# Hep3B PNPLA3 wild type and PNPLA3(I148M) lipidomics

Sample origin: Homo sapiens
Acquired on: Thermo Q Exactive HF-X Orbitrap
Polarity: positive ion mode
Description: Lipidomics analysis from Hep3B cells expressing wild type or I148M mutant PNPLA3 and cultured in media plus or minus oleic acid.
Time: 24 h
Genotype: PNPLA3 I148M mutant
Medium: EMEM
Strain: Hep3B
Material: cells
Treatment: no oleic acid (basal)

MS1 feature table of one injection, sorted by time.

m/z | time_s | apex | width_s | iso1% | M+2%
602.585 | 1000 | 7.8e5 | 6 | 40 | -
526.431 | 1001 | 1.8e6 | 333 | - | -
850.630 | 1001 | 1.2e6 | 5 | 60 | -
686.585 | 1002 | 2.9e6 | 5 | 39 | 15
1318.232 | 1002 | 2.4e6 | 5 | 94 | 45
654.613 | 1002 | 1.9e6 | 6 | 51 | 9
612.607 | 1002 | 1.4e6 | 5 | 45 | -
676.671 | 1002 | 1.4e6 | 6 | 50 | -
974.750 | 1002 | 1.4e6 | 10 | 68 | 21
1296.250 | 1002 | 6.3e5 | 4 | - | -
264.268 | 1002 | 6.0e5 | 5 | - | -
808.621 | 1006 | 3.3e6 | 7 | 48 | 12
1011.917 | 1006 | 2.6e6 | 6 | 75 | -
989.861 | 1006 | 1.9e6 | 6 | 67 | 24
838.631 | 1006 | 1.2e6 | 6 | 62 | 26
1026.948 | 1006 | 5.4e5 | 5 | - | -
947.911 | 1006 | 3.5e6 | 6 | 64 | 21
810.682 | 1006 | 7.4e5 | 6 | 57 | -
856.678 | 1006 | 5.4e5 | 19 | 57 | -
823.666 | 1007 | 1.7e6 | 17 | 48 | -
826.668 | 1007 | 5.5e5 | 43 | - | -
838.712 | 1010 | 3.8e6 | 6 | 58 | 23
860.694 | 1010 | 1.2e6 | 6 | 54 | 13
820.703 | 1010 | 9.5e5 | 6 | 56 | -
628.600 | 1011 | 3.7e6 | 6 | 44 | -
650.656 | 1011 | 2.4e6 | 6 | 45 | 13
860.639 | 1011 | 6.2e5 | 25 | 56 | -
666.652 | 1013 | 4.3e6 | 6 | 46 | 11
660.569 | 1013 | 1.5e6 | 6 | 52 | 14
1266.201 | 1013 | 8.6e5 | 5 | 104 | 43
586.592 | 1013 | 8.4e5 | 6 | 48 | -
634.613 | 1013 | 7.8e5 | 6 | 46 | -
264.269 | 1013 | 5.0e5 | 5 | - | -
714.689 | 1014 | 6.6e5 | 7 | 58 | -
697.661 | 1014 | 6.1e5 | 7 | 50 | -
674.645 | 1014 | 5.2e5 | 6 | 41 | -
1150.818 | 1015 | 1.9e6 | 6 | 74 | 27
1102.804 | 1017 | 6.7e5 | 11 | 70 | 32
1055.297 | 1017 | 3.4e6 | 5 | 92 | 61
1054.297 | 1017 | 3.1e6 | 5 | - | -
